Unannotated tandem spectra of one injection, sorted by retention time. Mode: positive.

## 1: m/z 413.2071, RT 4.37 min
# Mass	Relative
108.062	19
121.106	16
125.092	22
145.095	20
176.035	20
209.145	18
221.018	20
227.171	19
261.056	16
261.117	27
266.031	25
291.058	17
294.129	18
331.182	20
344.210	21
349.235	19
370.203	18
393.225	18
396.191	23
398.246	21
411.170	19
413.210	100

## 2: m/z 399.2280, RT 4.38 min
# Mass	Relative
109.061	53
173.074	57
184.163	53
203.062	43
208.061	77
239.088	59
267.836	57
271.087	52
275.206	64
289.109	45
291.188	49
300.099	55
309.218	48
333.243	49
356.075	53
361.202	52
361.271	45
364.253	45
365.230	49
365.698	51
371.307	52
397.219	100

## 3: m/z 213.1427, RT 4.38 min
# Mass	Relative
94.079	23
95.080	30
124.911	28
133.096	36
135.115	35
136.119	31
141.084	35
149.048	51
151.156	31
167.086	21
175.143	26
179.003	32
179.099	43
181.113	27
193.156	28
197.062	24
207.109	18
213.145	100

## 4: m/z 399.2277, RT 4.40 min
# Mass	Relative
123.034	36
133.062	40
138.093	37
159.118	39
181.118	44
183.063	50
203.067	35
215.163	38
216.207	45
289.059	45
305.081	34
323.201	44
327.174	43
361.270	34
373.223	39
375.114	42
381.256	46
383.139	36
383.249	43
397.170	35
397.237	48
399.233	100

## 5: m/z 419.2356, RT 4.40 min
# Mass	Relative
145.060	40
153.053	40
154.980	55
177.231	35
191.140	48
195.112	39
219.137	42
228.123	44
261.101	42
263.092	43
281.075	39
305.140	42
313.291	54
322.214	40
333.239	44
336.229	47
374.813	42
380.056	44
397.075	36
401.182	40
417.211	100
419.238	88

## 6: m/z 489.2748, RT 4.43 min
# Mass	Relative
99.039	38
135.088	35
153.091	40
157.099	40
163.041	39
209.070	38
219.084	41
247.151	35
251.160	50
252.123	40
261.109	38
263.115	35
267.156	44
325.147	100
334.206	38
352.005	39
363.111	38
411.138	33
450.270	38
452.270	34
487.078	38
487.206	38

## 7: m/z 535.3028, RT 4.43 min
# Mass	Relative
107.048	56
143.079	60
215.184	54
257.077	50
279.206	48
317.218	49
320.103	47
321.204	50
335.183	88
349.210	48
355.179	62
364.219	54
372.263	49
382.197	54
385.121	49
401.235	49
406.226	49
431.060	52
439.285	49
517.280	48
533.268	92
533.315	100

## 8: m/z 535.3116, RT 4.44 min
# Mass	Relative
196.061	17
209.111	14
251.132	19
263.141	15
263.167	15
300.182	16
310.227	17
317.165	16
323.194	17
338.873	15
349.150	14
374.193	15
379.235	14
430.829	15
433.227	18
472.708	16
519.353	17
532.790	14
533.163	17
533.258	34
533.307	22
535.313	100

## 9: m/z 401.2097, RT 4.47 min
# Mass	Relative
105.076	59
123.048	61
157.086	54
158.875	60
162.176	53
163.069	63
171.111	51
213.112	56
223.089	80
227.131	100
230.148	57
235.114	83
270.243	51
275.018	53
349.303	61
367.257	69
372.129	67
383.204	81
384.217	61
386.175	57
387.163	69
393.234	63

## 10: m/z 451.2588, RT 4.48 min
# Mass	Relative
125.027	13
147.114	17
185.085	12
193.115	12
225.151	11
227.129	10
249.073	12
261.110	15
280.791	12
282.722	10
335.178	21
381.195	11
393.222	11
395.206	11
396.770	12
405.264	11
413.251	18
425.242	12
431.265	13
449.135	13
449.249	47
451.265	100

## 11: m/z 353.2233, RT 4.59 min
# Mass	Relative
110.097	52
115.051	63
126.107	86
129.070	63
131.051	65
145.103	71
163.077	90
174.118	56
180.112	82
206.011	63
234.123	84
253.132	57
258.147	52
260.108	76
278.113	75
281.231	59
306.083	67
312.165	59
319.188	56
337.245	57
343.178	100
351.211	60

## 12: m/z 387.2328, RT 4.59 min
# Mass	Relative
107.085	23
157.064	26
215.035	24
221.015	23
222.103	23
223.133	26
231.063	26
231.118	25
243.156	26
247.176	25
250.904	29
263.092	26
269.079	27
275.189	24
277.207	27
296.188	25
323.080	24
324.233	25
325.240	29
377.732	32
383.448	32
387.235	100

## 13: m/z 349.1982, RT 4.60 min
# Mass	Relative
175.078	13
177.059	15
180.955	12
183.098	11
187.152	13
193.121	12
197.787	13
206.154	10
235.150	10
242.093	11
252.218	13
258.103	13
261.143	11
267.130	13
283.197	11
295.138	16
295.226	22
301.107	12
333.203	12
347.160	11
347.196	16
349.201	100

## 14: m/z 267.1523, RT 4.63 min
# Mass	Relative
78.966	87
112.987	74
113.960	64
124.996	52
125.025	72
125.101	56
127.081	62
149.074	72
153.049	77
163.105	80
167.030	54
167.107	77
181.081	82
187.912	95
209.116	79
209.269	100
227.174	69
245.832	82
249.113	92
249.145	85
252.139	77
265.142	100

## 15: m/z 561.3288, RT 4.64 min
# Mass	Relative
110.067	60
121.132	43
132.115	47
170.113	47
290.078	54
313.718	44
321.118	46
333.211	48
335.095	44
337.117	53
349.154	43
365.128	45
388.037	44
389.192	46
391.676	55
412.003	49
438.535	52
505.376	61
521.344	44
545.329	44
559.314	100
559.371	50

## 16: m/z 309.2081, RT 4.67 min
# Mass	Relative
125.056	26
133.103	28
135.085	23
158.867	24
163.115	28
169.086	22
183.103	25
189.115	24
209.119	26
211.078	27
214.114	47
227.162	31
229.113	26
229.149	31
249.183	27
250.148	34
251.122	22
259.040	26
272.873	23
291.191	28
307.186	23
309.206	100

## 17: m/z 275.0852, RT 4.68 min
# Mass	Relative
129.049	47
138.032	60
145.098	100
183.084	43
193.976	46
215.268	11
233.149	34
234.995	34
272.715	27
273.021	21
273.146	49
273.245	15

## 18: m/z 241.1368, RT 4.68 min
# Mass	Relative
105.031	87
121.104	74
133.110	94
135.044	81
163.078	83
164.080	68
167.115	64
175.110	62
181.134	100
203.144	64
207.103	58
207.138	85
217.955	70
222.138	68
223.166	60
224.139	83
225.150	87
226.212	74
239.088	85
239.132	66
239.162	77

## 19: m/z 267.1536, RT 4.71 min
# Mass	Relative
109.001	22
109.028	23
113.093	20
123.039	22
131.866	20
135.041	21
135.113	17
136.021	19
156.135	22
163.115	25
165.086	18
189.125	22
191.109	20
209.044	25
209.151	12
218.031	22
249.158	17
253.072	16
262.811	11
265.138	20
267.155	100

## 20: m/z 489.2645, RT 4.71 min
# Mass	Relative
123.120	38
125.098	37
144.957	33
186.118	39
191.082	37
193.082	46
199.136	35
223.068	37
223.178	38
245.137	100
247.126	35
251.163	33
267.153	33
301.169	36
317.186	48
348.199	36
363.206	35
394.181	36
415.220	33
433.299	38
471.259	68
489.263	60

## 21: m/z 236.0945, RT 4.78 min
# Mass	Relative
89.080	33
105.035	30
123.070	32
132.906	40
133.103	43
141.100	34
156.042	40
163.082	42
166.038	28
172.076	43
177.090	27
178.089	49
195.095	28
197.023	30
198.843	27
199.023	38
209.122	28
220.175	28
227.062	32
234.085	35
234.165	45
236.097	100

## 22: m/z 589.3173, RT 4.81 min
# Mass	Relative
179.072	58
186.186	65
189.128	64
209.084	62
261.115	58
261.152	58
271.130	69
293.176	100
309.165	66
317.210	78
412.148	61
492.187	60
519.164	58
537.730	60
552.784	58
553.252	80
564.190	60
571.718	69
572.356	71
587.254	64
587.352	88
589.316	77

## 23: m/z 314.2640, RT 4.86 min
# Mass	Relative
92.059	28
103.052	29
105.033	27
107.044	30
116.030	30
141.084	27
149.061	44
149.139	28
157.087	45
181.089	28
181.121	27
187.081	37
195.921	29
198.064	28
248.239	66
278.249	100
279.248	67
289.140	27
295.131	30
295.189	50
296.187	29
298.281	28

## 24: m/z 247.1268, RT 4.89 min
# Mass	Relative
85.101	38
127.027	63
135.050	100
143.957	42
147.109	52
168.174	34
185.088	38
187.013	65
187.075	61
193.109	75
198.998	44
211.118	24
225.102	56

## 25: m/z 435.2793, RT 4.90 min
# Mass	Relative
95.092	27
152.102	29
206.142	23
217.112	23
219.099	23
227.135	41
228.171	22
243.125	23
250.145	25
253.138	22
291.164	25
295.169	25
300.168	25
323.176	23
369.124	24
370.360	26
418.265	34
419.237	35
428.008	32
433.161	25
433.212	55
433.255	100

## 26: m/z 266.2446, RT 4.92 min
# Mass	Relative
94.058	12
111.080	12
133.972	10
181.016	11
185.161	6
187.786	10
205.052	11
208.115	10
220.169	7
221.871	11
222.120	8
227.107	11
234.223	8
235.235	10
236.243	11
238.150	11
249.147	18
251.200	9
255.051	7
264.174	13
264.218	16
266.248	100

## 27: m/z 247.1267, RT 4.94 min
# Mass	Relative
97.950	34
99.062	20
105.066	35
121.069	21
135.050	55
140.182	31
154.896	15
163.153	23
168.996	27
193.051	33
194.145	31
214.104	31
217.126	25
227.102	25
241.044	23
245.102	23
247.129	100

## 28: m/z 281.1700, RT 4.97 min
# Mass	Relative
74.938	62
107.089	100
120.089	88
139.107	66
141.089	88
153.125	62
164.154	72
165.063	85
200.072	74
211.085	79
212.082	69
235.202	52
253.195	41
263.157	55
279.239	55

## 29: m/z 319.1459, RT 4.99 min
# Mass	Relative
110.067	56
147.119	78
171.116	71
198.123	75
201.090	41
208.943	64
231.036	25
247.167	61
257.205	66
275.301	56
277.144	59
280.147	95
283.127	41
286.782	54
287.106	32
297.107	56
300.820	85
307.129	51
317.111	73
317.171	100
317.195	78
317.234	88

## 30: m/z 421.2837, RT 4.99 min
# Mass	Relative
198.956	22
209.067	23
230.156	23
233.116	19
240.244	19
267.085	19
268.104	27
293.065	19
295.059	24
307.035	32
339.709	24
361.224	20
367.257	19
389.171	20
391.136	34
394.173	20
403.267	20
405.267	24
412.188	27
419.192	42
419.240	100
419.277	71

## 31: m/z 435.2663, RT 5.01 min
# Mass	Relative
131.085	36
152.070	33
155.104	36
156.834	36
209.110	36
212.875	42
220.123	43
228.135	35
229.179	31
289.143	39
307.261	32
314.127	31
317.203	31
359.196	42
369.281	31
398.270	33
410.412	33
415.269	32
416.251	37
417.259	32
419.278	53
433.262	100

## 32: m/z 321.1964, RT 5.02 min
# Mass	Relative
132.085	85
165.078	80
175.081	84
181.014	69
182.815	85
185.066	62
188.136	98
195.012	73
217.021	53
218.158	69
223.085	85
231.112	80
243.010	49
277.180	75
281.178	78
301.176	100
318.278	58
319.117	71
319.157	58
319.191	62

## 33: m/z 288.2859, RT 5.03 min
# Mass	Relative
96.995	7
106.082	10
136.982	6
158.060	7
162.100	8
182.022	10
188.177	7
218.754	10
228.102	7
241.232	11
246.066	10
252.154	8
267.241	5
271.184	9
286.291	16
288.289	100

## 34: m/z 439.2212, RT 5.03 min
# Mass	Relative
95.084	44
135.087	41
137.101	42
141.070	56
200.182	40
223.130	38
229.016	51
243.100	36
257.071	38
268.097	61
285.214	38
305.196	33
307.188	34
344.107	48
349.080	40
349.215	38
382.232	41
411.865	50
421.257	35
423.191	38
436.280	43
437.249	100

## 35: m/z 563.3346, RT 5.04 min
# Mass	Relative
95.090	37
124.989	46
161.093	38
194.132	37
203.084	38
217.135	36
235.062	38
255.137	47
261.149	35
263.086	40
275.133	38
275.232	49
289.208	43
309.089	38
318.129	36
347.764	39
391.239	37
418.292	46
421.269	37
505.298	37
560.342	50
561.334	100

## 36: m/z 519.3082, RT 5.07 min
# Mass	Relative
109.099	36
127.074	35
171.101	36
242.083	43
253.154	39
255.077	35
323.180	38
331.208	35
361.138	43
381.229	35
475.946	38
479.335	35
480.996	37
485.095	39
485.332	38
499.336	37
500.292	38
501.262	37
508.123	36
517.271	100
517.308	99
517.377	36

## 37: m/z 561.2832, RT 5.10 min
# Mass	Relative
137.098	68
139.077	67
143.091	80
159.116	72
215.239	63
230.737	81
249.133	64
257.125	71
287.100	68
287.171	67
297.213	91
327.185	79
361.202	64
388.010	63
391.235	64
403.079	65
430.181	81
449.314	71
465.715	65
505.361	75
525.319	100
559.314	92

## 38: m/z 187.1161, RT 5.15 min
# Mass	Relative
114.954	67
127.982	71
145.105	90
163.054	100
163.110	67
170.994	66
185.080	72

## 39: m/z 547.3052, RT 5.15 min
# Mass	Relative
119.047	41
139.077	43
157.084	37
224.944	40
238.882	48
248.059	36
251.119	37
253.105	43
264.748	46
338.093	40
341.201	38
349.749	50
373.250	38
377.214	40
402.219	75
501.272	48
519.509	48
529.300	100
530.358	51
545.243	48
545.290	53
545.346	90

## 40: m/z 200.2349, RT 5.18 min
# Mass	Relative
97.994	16
109.101	12
137.098	28
137.843	21
155.112	15
159.945	18
173.111	15
178.989	19
200.238	100

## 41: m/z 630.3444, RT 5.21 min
# Mass	Relative
99.043	17
180.955	19
231.063	19
252.974	15
265.295	20
316.287	27
383.233	17
388.244	16
401.218	18
404.742	19
415.230	16
431.205	21
445.296	16
485.209	18
503.292	17
576.310	17
581.304	16
597.355	17
609.677	18
627.340	30
627.835	18
630.353	100

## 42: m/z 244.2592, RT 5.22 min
# Mass	Relative
135.055	86
137.161	24
161.012	86
171.046	96
183.181	88
185.096	82
189.177	58
193.071	78
203.048	24
203.184	100
210.073	74
223.115	98
227.114	88
227.201	62
228.105	100
242.250	74
242.281	86

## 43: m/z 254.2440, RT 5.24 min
# Mass	Relative
93.070	10
99.076	9
111.085	6
125.101	9
135.113	9
159.081	8
159.138	10
163.077	8
191.143	7
193.785	10
198.227	9
211.092	8
219.214	7
220.176	9
224.243	16
227.117	13
236.238	9
237.184	11
237.237	13
242.827	10
244.228	7
254.247	100

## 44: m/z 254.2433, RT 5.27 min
# Mass	Relative
96.078	82
97.990	74
103.060	86
107.048	75
109.053	58
121.108	88
133.103	61
163.074	51
173.824	44
188.797	25
193.204	100
213.927	72
214.131	86
224.231	82
226.065	79

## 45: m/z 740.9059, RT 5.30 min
# Mass	Relative
189.134	15
227.123	17
264.207	14
303.189	14
321.161	14
343.893	14
354.174	14
393.190	14
437.260	14
451.221	16
552.059	15
596.295	15
604.019	18
604.117	17
649.388	17
721.413	22
737.356	17
737.937	28
738.427	15
738.899	18
739.389	14
740.913	100

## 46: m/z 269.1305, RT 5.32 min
# Mass	Relative
106.033	15
116.943	34
131.095	9
155.018	34
159.028	18
193.195	40
209.117	38
217.194	35
221.196	33
223.175	34
227.129	28
233.147	33
235.163	34
248.932	43
249.086	31
254.244	28
257.297	9
267.160	100

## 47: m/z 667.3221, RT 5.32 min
# Mass	Relative
131.086	31
159.958	29
163.077	36
184.077	28
195.106	31
231.042	30
253.110	29
275.074	30
279.236	28
291.144	32
347.223	32
440.260	36
459.303	30
505.188	31
558.894	34
586.948	30
627.513	31
658.801	30
664.402	31
665.352	37
665.417	78
667.329	100

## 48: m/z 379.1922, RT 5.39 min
# Mass	Relative
93.857	62
125.096	68
140.121	71
183.100	65
193.193	65
243.221	79
263.076	63
265.143	63
283.127	67
299.128	100
305.182	62
310.080	67
313.151	68
321.204	70
336.193	94
367.108	70
372.685	84
376.341	68
376.688	76
377.193	79
377.205	100
377.228	68

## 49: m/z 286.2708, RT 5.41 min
# Mass	Relative
79.956	14
103.074	13
165.124	12
167.027	12
185.077	11
199.164	12
213.113	14
215.192	10
247.129	20
249.184	15
266.178	9
266.243	14
266.785	13
267.137	9
267.195	10
267.228	12
268.262	100
269.027	4
269.187	15
269.264	38
270.279	8
284.292	26

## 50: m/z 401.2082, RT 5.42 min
# Mass	Relative
123.081	37
133.098	35
155.069	47
158.990	42
171.140	98
199.110	38
200.999	46
211.133	36
222.937	48
226.219	45
270.242	100
304.209	40
322.153	52
337.084	36
351.206	51
358.265	46
371.146	44
382.214	44
394.173	51
399.180	39
399.212	63
399.313	41

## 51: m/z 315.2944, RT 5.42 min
# Mass	Relative
104.974	38
105.072	31
111.116	32
134.826	41
135.115	31
149.057	34
149.073	36
150.072	42
151.000	34
165.024	43
171.100	39
252.923	49
254.246	100
257.134	30
262.257	31
280.265	94
282.277	28
295.282	32
296.287	38
298.270	27
301.098	46
313.179	37

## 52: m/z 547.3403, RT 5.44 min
# Mass	Relative
134.060	36
229.146	37
238.160	39
278.222	36
303.234	37
346.044	36
359.169	37
359.246	51
360.254	45
369.222	53
375.202	46
387.240	92
389.249	57
437.135	37
478.171	38
509.783	39
511.322	40
511.354	38
529.332	100
530.345	84
545.349	40
547.337	89

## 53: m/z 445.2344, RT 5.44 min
# Mass	Relative
99.047	12
123.078	11
161.120	11
171.140	33
197.079	13
216.110	14
249.223	12
256.076	14
276.144	12
313.122	12
323.287	13
327.181	11
338.173	12
356.181	11
361.039	11
377.194	10
427.272	11
430.221	13
442.230	11
443.191	12
443.237	11
445.237	100

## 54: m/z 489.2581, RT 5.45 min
# Mass	Relative
111.051	9
135.080	8
171.133	14
191.074	8
219.119	10
254.162	8
261.146	8
271.126	8
274.143	7
305.690	8
318.001	8
321.157	9
341.078	9
359.162	7
371.188	7
469.288	7
478.768	9
486.789	7
487.244	9
487.302	21
487.351	7
489.265	100

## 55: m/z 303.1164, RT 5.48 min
# Mass	Relative
108.995	83
118.945	68
141.044	70
183.100	70
206.016	78
245.081	67
249.135	100
255.178	91
261.104	63
286.273	39

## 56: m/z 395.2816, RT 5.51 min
# Mass	Relative
131.083	48
159.078	30
173.108	34
181.105	30
221.104	42
237.157	33
254.239	36
265.143	32
265.178	37
267.091	43
281.151	26
281.762	40
282.287	26
295.233	37
311.142	37
314.328	29
315.151	28
329.085	34
337.303	37
380.110	34
382.707	31
393.225	100

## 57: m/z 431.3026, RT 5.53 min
# Mass	Relative
75.898	14
102.923	15
114.096	14
126.093	19
203.138	15
254.247	97
255.250	28
269.040	16
287.244	15
298.275	100
299.278	37
314.130	19
319.195	15
354.245	20
369.200	20
375.233	20
393.205	15
401.996	15
412.333	17
428.353	16
429.256	15
431.305	54

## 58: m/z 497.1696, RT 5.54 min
# Mass	Relative
129.058	54
172.115	56
199.071	47
211.063	47
245.071	58
246.154	53
253.157	54
289.143	60
291.769	55
293.055	51
295.188	50
305.109	60
321.204	58
330.223	50
359.441	49
388.166	69
413.207	49
431.233	60
494.238	49
494.286	49
495.127	50
495.269	100

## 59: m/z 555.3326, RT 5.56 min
# Mass	Relative
119.084	58
120.013	79
130.967	73
209.122	81
221.889	67
225.129	81
225.156	69
227.127	63
233.149	61
281.104	58
283.315	63
289.174	66
369.239	61
439.210	73
439.271	69
459.217	69
465.333	85
481.267	63
536.343	72
537.297	85
553.297	75
553.339	100

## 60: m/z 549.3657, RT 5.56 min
# Mass	Relative
121.097	23
200.918	26
249.158	28
267.042	24
329.175	26
333.207	22
335.190	31
354.182	29
378.293	26
381.210	24
399.228	28
424.261	26
431.275	37
445.204	25
456.283	24
491.313	22
499.073	25
526.295	27
537.209	23
546.297	26
547.243	24
547.359	100

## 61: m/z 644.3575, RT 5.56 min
# Mass	Relative
92.000	45
155.082	47
167.112	49
189.098	46
199.136	51
253.146	52
254.877	52
255.172	51
331.165	45
333.202	44
337.103	50
349.176	47
352.233	53
423.150	48
429.174	45
431.693	45
488.388	53
537.343	59
577.281	44
641.337	77
641.387	44
642.357	100

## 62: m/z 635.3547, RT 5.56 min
# Mass	Relative
124.050	51
124.085	46
151.115	45
158.960	45
185.104	54
189.120	55
199.164	54
296.229	47
343.181	56
348.255	49
352.180	55
383.249	50
387.230	46
397.228	49
542.338	58
547.579	67
564.346	57
580.398	49
584.568	49
600.842	52
633.124	46
633.385	100

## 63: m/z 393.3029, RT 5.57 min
# Mass	Relative
110.074	88
126.055	68
149.040	58
159.116	65
199.077	67
201.166	70
201.977	72
206.792	70
211.134	77
258.932	75
259.111	100
273.153	65
280.158	73
283.168	80
285.150	77
317.970	70
335.325	67
339.229	58
346.315	70
353.190	88
391.249	62
391.720	63

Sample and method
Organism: Homo sapiens
Instrument: maXis
Preparation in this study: Moist swabs (50% ethanol), extracted in ethanol-water (1:1); reverse-phase C18 LC, ESI positive, Bruker maXis Impact MS/MS.
Method: electrospray ionization (positive), C18 reverse phase, maXis Impact
Material: skin swab
Extract: ethanol-water (1:1)
Clinical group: healthy
Study: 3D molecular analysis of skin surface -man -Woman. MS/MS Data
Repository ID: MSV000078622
